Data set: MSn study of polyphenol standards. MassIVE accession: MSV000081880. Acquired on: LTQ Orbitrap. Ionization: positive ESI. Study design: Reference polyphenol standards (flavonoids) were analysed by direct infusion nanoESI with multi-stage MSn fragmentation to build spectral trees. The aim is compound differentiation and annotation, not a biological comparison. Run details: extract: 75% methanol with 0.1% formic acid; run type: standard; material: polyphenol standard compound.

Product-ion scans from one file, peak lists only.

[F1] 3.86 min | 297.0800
(269.0812 100%)
(252.0785 44%)
(270.0891 42%)
(282.0528 36%)
(180.0418 26%)
(265.0499 19%)
(280.0734 17%)
(255.0657 11%)
(213.0912 10%)
(164.0104 10%)
(241.0861 9%)
(281.0447 8%)
(297.0763 7%)
(283.0613 7%)
(281.0811 6%)

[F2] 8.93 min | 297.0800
(269.0814 100%)
(252.0787 44%)
(270.0892 42%)
(282.0530 37%)
(180.0419 26%)
(265.0501 18%)
(280.0737 17%)
(255.0657 11%)
(164.0106 10%)
(213.0914 9%)
(241.0863 9%)
(297.0764 8%)
(281.0450 7%)
(283.0618 6%)
(281.0812 6%)

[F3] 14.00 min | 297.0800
(269.0811 100%)
(252.0785 44%)
(270.0890 43%)
(282.0527 37%)
(180.0418 26%)
(265.0498 19%)
(280.0734 17%)
(255.0656 11%)
(164.0104 10%)
(241.0863 9%)
(213.0912 9%)
(281.0450 8%)
(297.0763 7%)
(283.0611 7%)
(281.0815 6%)
